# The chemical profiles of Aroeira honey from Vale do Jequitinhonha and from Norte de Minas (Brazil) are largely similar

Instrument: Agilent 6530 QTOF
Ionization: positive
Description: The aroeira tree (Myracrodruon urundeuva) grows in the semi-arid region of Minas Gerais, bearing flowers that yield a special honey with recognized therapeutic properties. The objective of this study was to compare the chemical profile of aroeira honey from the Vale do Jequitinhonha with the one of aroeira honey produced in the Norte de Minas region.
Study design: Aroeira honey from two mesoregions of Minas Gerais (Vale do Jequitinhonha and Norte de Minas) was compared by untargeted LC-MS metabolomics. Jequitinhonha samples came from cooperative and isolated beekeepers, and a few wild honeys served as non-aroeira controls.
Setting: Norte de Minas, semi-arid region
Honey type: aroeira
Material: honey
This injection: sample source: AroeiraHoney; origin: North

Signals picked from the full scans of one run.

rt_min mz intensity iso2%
11.63 329.167 3.0e3 -
11.63 441.293 1.6e3 -
11.63 293.127 1.4e3 -
11.63 253.104 1.4e3 -
11.63 361.113 1.4e3 -
11.63 489.226 1.1e3 -
11.63 265.017 1.0e3 -
11.64 236.160 3.8e3 -
11.64 241.116 2.7e3 -
11.64 641.332 1.8e3 -
11.64 330.122 1.6e3 -
11.64 118.911 1.5e3 -
11.64 478.171 1.4e3 -
11.64 110.067 1.2e3 -
11.64 279.111 1.2e3 -
11.64 277.092 1.1e3 -
11.64 229.137 2.6e3 -
11.64 218.149 2.0e3 -
11.64 159.079 1.7e3 -
11.64 270.112 1.3e3 -
11.64 503.176 1.3e3 -
11.64 281.093 1.2e3 -
11.64 460.157 1.0e3 -
11.64 291.191 1.0e3 -
11.65 349.090 1.7e3 -
11.65 478.165 1.3e3 -
11.65 216.117 1.3e3 -
11.65 162.087 1.1e3 -
11.65 283.105 1.0e3 -
11.66 149.054 2.3e3 -
11.66 135.112 2.1e3 -
11.66 209.110 1.8e3 -
11.66 224.137 1.6e3 -
11.66 528.219 1.5e3 -
11.67 303.139 1.6e3 -
11.67 383.183 1.5e3 -
11.67 190.082 1.2e3 -
11.67 215.124 1.1e3 -
11.67 134.889 1.0e3 -
11.67 381.083 1.0e3 -
11.67 134.093 1.0e3 -
11.68 269.095 1.6e3 -
11.68 279.155 1.4e3 -
11.68 352.092 1.4e3 -
11.68 317.113 1.1e3 -
11.69 381.140 2.2e3 -
11.69 455.177 1.6e3 -
11.69 177.049 1.3e3 -
11.69 152.012 1.3e3 -
11.69 271.111 1.3e3 -
11.69 425.210 1.1e3 -
11.69 305.086 1.1e3 -
11.69 385.143 1.0e3 -
11.69 163.072 9.8e2 -
11.69 217.100 9.7e2 -
11.69 191.099 2.6e3 -
11.69 537.248 2.5e3 -
11.69 412.172 2.3e3 -
11.69 261.101 2.0e3 -
11.69 315.150 1.8e3 -
11.69 137.091 1.3e3 -
11.69 111.080 1.1e3 -
11.69 162.111 1.0e3 -
11.70 261.098 2.7e3 -
11.70 181.049 2.1e3 -
11.70 133.096 2.0e3 -
11.70 237.102 1.5e3 -
11.70 198.119 1.2e3 -
11.70 395.165 1.1e3 -
11.70 369.143 9.8e2 -
11.71 227.119 3.3e3 -
11.71 217.078 1.9e3 -
11.71 213.073 1.4e3 -
11.71 116.972 1.3e3 -
11.71 224.133 1.3e3 -
11.71 209.106 1.2e3 -
11.71 133.059 1.2e3 -
11.71 127.018 1.1e3 -
11.72 243.116 2.5e3 -
11.72 129.097 2.1e3 -
11.72 337.114 1.9e3 -
11.72 131.120 1.8e3 -
11.72 414.188 1.7e3 -
11.72 384.188 1.0e3 -
11.72 287.140 1.0e3 -
11.72 286.138 9.8e2 -
11.73 406.213 4.0e3 -
11.73 241.119 2.0e3 -
11.73 353.298 1.4e3 -
11.73 450.208 1.2e3 -
11.73 280.146 1.2e3 -
11.73 273.093 1.2e3 -
11.73 446.171 1.1e3 -
11.74 373.178 3.4e3 -
11.74 348.082 1.7e3 -
11.74 353.096 3.0e3 -
11.74 121.060 2.8e3 -
11.74 427.093 2.1e3 -
11.74 335.144 1.4e3 -
11.74 116.927 1.3e3 -
11.74 153.130 1.3e3 -
11.74 305.154 1.2e3 -
11.75 432.184 1.8e3 -
11.75 318.123 1.4e3 -
11.75 477.817 1.3e3 -
11.75 383.124 9.8e2 -
11.76 445.794 2.4e3 -
11.76 217.095 1.8e3 -
11.76 265.020 1.7e3 -
11.76 303.144 1.6e3 -
11.76 441.797 1.5e3 -
11.76 228.059 1.3e3 -
11.76 143.056 1.3e3 -
11.76 144.076 1.2e3 -
11.76 188.066 1.2e3 -
11.76 249.035 1.2e3 -
11.77 410.147 1.8e3 -
11.77 307.109 1.6e3 -
11.77 632.256 1.3e3 -
11.77 269.131 1.2e3 -
11.77 411.155 1.1e3 -
11.77 281.042 1.1e3 -
11.77 207.028 1.0e3 -
11.77 279.109 9.8e2 -
11.78 243.151 2.0e3 -
11.78 186.144 1.2e3 -
11.79 239.086 1.1e3 -
11.80 344.144 3.5e3 -
11.80 311.105 1.4e3 -
11.80 289.151 1.3e3 -
11.80 279.114 1.0e3 -
11.80 331.168 1.6e3 -
11.80 151.106 1.6e3 -
11.80 271.114 1.2e3 -
11.80 293.164 1.0e3 -
11.80 371.096 1.0e3 -
11.80 396.127 1.0e3 -
11.81 232.022 3.3e3 -
11.81 142.118 1.8e3 -
11.81 331.101 1.7e3 -
11.81 402.082 1.6e3 -
11.81 407.122 1.2e3 -
11.81 243.026 1.0e3 -
11.82 379.102 3.8e3 -
11.82 175.019 3.3e3 -
11.82 232.024 3.1e3 -
11.82 469.152 3.0e3 -
11.82 217.048 2.8e3 -
11.82 365.026 2.2e3 -
11.82 194.969 2.2e3 -
11.82 288.974 1.9e3 -
11.82 325.116 1.8e3 -
11.82 123.077 1.5e3 -
11.82 386.104 1.5e3 -
11.82 251.122 1.4e3 -
11.82 147.978 1.3e3 -
11.82 384.071 1.3e3 -
11.82 123.039 1.2e3 -
11.82 253.070 1.2e3 -
11.82 362.097 1.2e3 -
11.82 363.164 1.2e3 -
11.82 223.059 1.0e3 -
11.83 309.125 4.1e3 -
11.83 262.233 3.3e3 -
11.83 363.116 3.3e3 -
11.83 237.104 3.2e3 -
11.83 107.046 3.0e3 -
11.83 221.026 1.9e3 -
11.83 218.044 1.7e3 -
11.83 108.051 1.6e3 -
11.83 371.061 1.6e3 -
11.83 105.040 1.5e3 -
11.83 359.017 1.4e3 -
11.83 384.191 1.4e3 -
11.83 179.102 1.2e3 -
11.83 239.118 1.2e3 -
11.83 281.037 1.2e3 -
11.83 204.977 1.0e3 -
11.84 369.147 3.9e3 -
11.84 111.041 3.0e3 -
11.84 194.990 2.1e3 -
11.84 427.141 1.6e3 -
11.84 361.212 1.4e3 -
11.84 186.142 1.3e3 -
11.84 195.096 1.2e3 -
11.84 453.168 1.2e3 -
11.84 127.069 1.1e3 -
11.85 191.102 3.8e3 -
11.85 246.202 3.1e3 -
11.85 289.095 3.0e3 -
11.85 210.145 1.9e3 -
11.85 111.082 1.5e3 -
11.85 119.082 1.5e3 -
11.85 305.062 1.4e3 -
11.85 170.993 1.3e3 -
11.85 216.975 1.2e3 -
11.85 292.194 1.2e3 -
11.85 221.115 1.2e3 -
11.85 411.166 1.2e3 -
11.85 263.120 1.1e3 -
11.85 239.081 1.0e3 -
11.85 291.192 3.2e3 -
11.85 163.108 2.2e3 -
11.85 270.113 2.0e3 -
11.85 315.151 2.0e3 -
11.85 253.099 2.0e3 -
11.85 223.127 1.8e3 -
11.85 315.108 1.6e3 -
11.85 149.091 1.4e3 -
11.85 198.142 1.4e3 -
11.85 299.053 1.3e3 -
11.85 104.103 1.0e3 -
11.86 316.113 3.8e3 -
11.86 181.118 2.7e3 -
11.86 153.125 2.3e3 -
11.86 348.079 1.4e3 -
11.86 299.152 1.3e3 -
11.86 313.170 1.2e3 -
11.86 271.145 1.1e3 -
11.86 239.123 9.9e2 -
11.87 299.088 1.8e3 -
11.87 165.051 1.5e3 -
11.87 441.298 1.3e3 -
11.87 429.236 1.2e3 -
11.87 195.062 1.2e3 -
11.87 143.053 1.2e3 -
11.87 317.151 1.1e3 -
11.87 368.065 1.0e3 -
11.88 353.146 2.8e3 -
11.88 428.230 2.4e3 -
11.88 111.087 1.5e3 -
11.88 264.097 1.4e3 -
11.88 138.058 1.2e3 -
11.88 483.177 1.2e3 -
11.88 136.017 1.2e3 -
11.88 117.065 1.0e3 -
11.89 428.224 3.5e3 -
11.89 102.124 2.5e3 -
11.89 201.118 1.9e3 -
11.89 275.115 1.9e3 -
11.89 270.142 1.3e3 -
11.89 454.199 1.3e3 -
11.89 154.058 1.3e3 -
11.89 317.113 1.3e3 -
11.89 160.985 1.2e3 -
11.89 446.793 1.0e3 -
11.90 412.171 3.6e3 -
11.90 269.132 1.2e3 -
11.90 297.024 1.1e3 -
11.90 281.173 1.0e3 -
11.90 441.801 9.9e2 -
11.90 307.141 9.6e2 -
11.91 141.954 1.1e3 -
11.91 431.180 9.7e2 -
11.91 213.144 4.2e3 -
11.91 158.149 3.8e3 -
11.91 581.275 2.4e3 -
11.91 268.061 2.0e3 -
11.91 198.123 1.6e3 -
11.91 233.071 1.2e3 -
11.91 135.078 1.1e3 -
11.92 253.137 4.4e3 -
11.92 365.110 2.9e3 -
11.92 273.165 1.3e3 -
11.92 228.098 1.3e3 -
11.92 255.115 1.3e3 -
11.92 151.071 1.1e3 -
11.93 943.992 1.7e3 -
11.93 405.101 1.6e3 -
11.93 223.092 1.5e3 -
11.93 179.139 1.1e3 -
11.94 449.786 2.2e3 -
11.94 296.158 2.0e3 -
11.94 337.116 1.7e3 -
11.94 179.066 1.2e3 -
11.94 143.058 1.0e3 -
11.94 121.093 9.9e2 -
11.95 293.124 3.1e3 -
11.95 308.084 2.6e3 -
11.95 279.059 1.8e3 -
11.95 144.097 1.2e3 -
11.96 108.076 2.8e3 -
11.96 331.102 1.6e3 -
11.96 441.171 1.5e3 -
11.96 427.096 1.5e3 -
11.96 201.118 1.4e3 -
11.96 186.143 1.2e3 -
11.96 309.124 3.9e3 -
11.96 249.106 3.5e3 -
11.96 455.178 1.9e3 -
11.96 281.041 1.2e3 -
11.97 245.070 1.7e3 -
11.97 307.110 1.1e3 -
11.97 147.076 1.1e3 -
11.98 309.127 3.7e3 -
11.98 396.175 2.7e3 -
11.98 297.237 2.0e3 -
11.98 137.128 1.8e3 -
11.98 261.040 1.1e3 -
11.98 316.148 1.1e3 -
11.99 220.108 3.7e3 -
11.99 128.947 1.9e3 -
11.99 176.981 1.8e3 -
11.99 282.201 1.8e3 -
11.99 133.080 1.3e3 -
11.99 133.057 1.1e3 -
11.99 215.120 1.0e3 -
11.99 251.122 1.0e3 -
12.00 305.125 3.7e3 -
12.00 146.076 2.1e3 -
12.00 123.113 1.8e3 -
12.00 348.083 1.6e3 -
12.00 120.077 1.6e3 -
12.00 427.142 1.5e3 -
12.00 281.167 1.5e3 -
12.01 241.941 2.1e3 -
12.01 133.923 1.8e3 -
12.01 346.150 1.8e3 -
12.01 167.031 1.8e3 -
12.01 241.086 1.5e3 -
12.01 279.154 1.5e3 -
12.01 299.108 1.4e3 -
12.01 221.111 1.4e3 -
12.01 126.964 1.4e3 -
12.01 193.153 1.1e3 -
12.01 441.795 1.1e3 -
12.01 137.958 1.1e3 -
12.01 457.187 1.0e3 -
12.01 299.159 9.7e2 -
12.01 367.061 4.3e3 -
12.01 405.242 3.9e3 -
12.01 121.025 3.2e3 -
12.01 348.117 2.2e3 -
12.01 397.136 1.7e3 -
12.01 109.073 1.4e3 -
12.01 251.159 1.3e3 -
12.01 363.166 1.2e3 -
12.01 135.076 1.1e3 -
12.02 150.022 4.4e3 -
12.02 336.138 2.9e3 -
12.02 450.240 2.7e3 -
12.02 313.123 2.5e3 -
12.02 123.096 2.3e3 -
12.02 149.055 2.1e3 -
12.02 299.146 1.3e3 -
12.02 185.110 1.3e3 -
12.02 114.090 1.2e3 -
12.02 105.030 1.1e3 -
12.02 128.140 1.1e3 -
12.03 367.162 3.7e3 -
12.03 135.113 1.3e3 -
12.03 245.077 1.1e3 -
12.07 205.083 2.0e3 -
12.07 223.097 1.7e3 -
12.07 145.954 1.6e3 -
12.07 112.956 1.6e3 -
12.07 207.098 1.4e3 -
12.07 101.962 1.3e3 -
12.07 118.086 1.1e3 -
12.07 106.065 3.0e3 -
12.07 100.957 2.1e3 -
12.07 241.944 1.5e3 -
12.07 137.965 1.4e3 -
12.07 336.143 1.3e3 -
12.07 297.242 1.3e3 -
12.07 125.097 1.2e3 -
12.07 100.932 1.0e3 -
12.08 143.959 3.9e3 -
12.08 302.144 3.4e3 -
12.08 280.162 2.6e3 -
12.08 184.985 2.3e3 -
12.08 139.962 2.0e3 -
12.08 209.115 1.5e3 -
12.08 325.104 1.4e3 -
12.08 307.192 1.1e3 -
12.08 153.091 1.0e3 -
12.08 291.195 9.8e2 -
12.08 158.003 9.7e2 -
12.09 367.065 2.2e3 -
12.09 121.028 1.9e3 -
12.09 105.070 9.8e2 -
12.10 171.101 3.1e3 -
12.10 182.962 2.4e3 -
12.10 197.078 1.9e3 -
12.10 148.113 1.8e3 -
12.10 137.132 1.4e3 -
12.10 221.116 1.2e3 -
12.10 109.101 1.1e3 -
12.10 253.142 1.1e3 -
12.10 129.053 1.1e3 -
12.11 198.149 2.4e3 -
12.11 115.958 1.6e3 -
12.11 227.058 1.3e3 -
12.11 273.134 1.2e3 -
12.12 121.051 3.3e3 -
12.12 151.035 2.9e3 -
12.12 112.007 2.2e3 -
12.12 138.089 1.9e3 -
12.12 244.942 1.7e3 -
12.12 130.123 1.6e3 -
12.12 141.092 1.6e3 -
12.12 223.131 1.5e3 -
12.12 145.050 1.2e3 -
12.12 241.143 1.2e3 -
12.12 355.129 4.3e3 -
12.12 377.111 3.7e3 -
12.12 347.120 3.5e3 -
12.12 351.096 2.6e3 -
12.12 345.153 1.4e3 -
12.12 136.932 1.2e3 -
12.12 319.114 1.2e3 -
12.13 111.010 3.1e3 -
12.15 126.971 3.9e3 -
